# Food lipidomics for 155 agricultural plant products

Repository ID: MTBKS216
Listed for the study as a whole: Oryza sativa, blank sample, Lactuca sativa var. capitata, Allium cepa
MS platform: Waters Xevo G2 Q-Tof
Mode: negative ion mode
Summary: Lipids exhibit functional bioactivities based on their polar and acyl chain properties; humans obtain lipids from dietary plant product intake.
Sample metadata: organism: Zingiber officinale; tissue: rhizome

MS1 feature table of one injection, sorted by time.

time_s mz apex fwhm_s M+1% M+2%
66 320.237 1.9e2 9 - -
67 415.016 8.3e2 10 - -
67 331.194 8.1e2 9 - -
67 651.350 6.8e2 11 - -
67 160.839 6.0e2 12 - -
67 480.275 5.7e2 9 - -
67 309.171 5.0e2 5 - -
67 440.195 3.9e2 5 - -
67 459.278 2.6e2 9 - -
67 487.319 2.4e2 6 - -
68 511.993 7.1e2 5 - -
68 583.323 5.9e2 7 - -
68 457.306 5.5e2 7 - -
68 633.212 3.3e2 6 - -
68 187.942 2.1e2 11 - -
69 435.079 4.3e2 13 - -
69 445.285 3.7e2 9 - -
69 578.283 3.1e2 9 - -
69 450.993 2.2e2 11 - -
69 144.882 2.0e2 7 - -
71 390.079 3.0e2 9 - -
73 754.371 2.4e2 7 - -
74 445.294 5.9e2 7 - -
74 320.719 4.2e2 4 - -
74 162.838 4.0e2 5 - -
74 293.211 2.7e2 5 - -
74 159.977 1.9e2 14 - -
75 373.163 3.9e2 9 - -
75 137.011 2.3e2 6 - -
76 525.279 3.6e2 6 - -
76 628.345 2.3e2 3 - -
76 199.805 1.9e2 5 - -
77 257.820 5.6e2 10 - -
77 160.845 4.8e2 6 - -
77 563.100 3.7e2 6 - -
77 164.835 2.0e2 6 - -
77 501.271 6.2e2 4 - -
77 293.181 2.6e2 5 - -
78 446.294 7.9e2 6 - -
78 572.097 5.3e2 2 - -
78 403.270 4.9e2 4 - -
78 417.288 4.5e2 6 - -
78 511.218 3.9e2 7 - -
78 116.927 3.0e2 8 - -
78 121.038 2.0e2 6 - -
79 449.165 6.2e2 6 - -
79 582.306 6.2e2 5 - -
79 307.191 6.0e2 6 - -
79 513.082 5.1e2 3 - -
79 495.266 4.1e2 5 - -
79 299.202 3.8e2 4 - -
79 383.224 2.8e2 5 - -
80 595.289 7.6e2 4 - -
80 155.144 6.6e2 6 - -
80 504.286 6.5e2 6 - -
80 352.254 6.0e2 6 - -
80 514.076 5.5e2 9 - -
80 471.318 4.5e2 6 - -
80 397.255 7.7e2 4 - -
80 567.339 5.5e2 8 - -
80 395.248 4.9e2 3 - -
80 182.835 3.4e2 4 - -
80 494.157 3.0e2 6 - -
81 333.205 6.6e2 7 - -
81 825.360 6.5e2 6 - -
81 605.311 5.1e2 2 - -
81 461.305 3.0e2 7 - -
81 511.206 2.8e2 5 - -
81 608.318 2.8e2 4 - -
82 318.178 5.2e2 10 - -
82 607.325 3.3e2 5 - -
82 428.249 3.0e2 4 - -
82 495.165 2.5e2 5 - -
82 609.341 2.2e2 11 - -
82 485.226 1.6e2 4 - -
82 478.166 8.1e2 3 - -
82 448.252 7.9e2 4 - -
82 547.314 5.4e2 5 - -
82 377.234 5.4e2 5 - -
82 630.321 3.3e2 3 - -
83 431.267 8.1e2 3 - -
83 325.187 6.6e2 5 - -
83 465.262 5.9e2 3 - -
83 594.347 2.4e2 3 - -
83 623.355 2.1e2 6 - -
83 441.266 1.8e2 2 - -
83 603.303 3.7e2 4 - -
83 476.122 3.0e2 4 - -
84 325.182 5.9e2 6 - -
84 471.327 3.6e2 4 - -
84 132.867 2.7e2 7 - -
84 431.304 2.0e2 5 - -
85 221.841 4.7e2 4 - -
85 315.197 5.1e2 5 - -
85 255.825 3.5e2 3 - -
85 629.317 3.1e2 2 - -
85 623.109 3.3e2 2 - -
85 504.297 5.2e2 3 - -
85 508.062 4.7e2 1 - -
85 589.321 2.2e2 3 - -
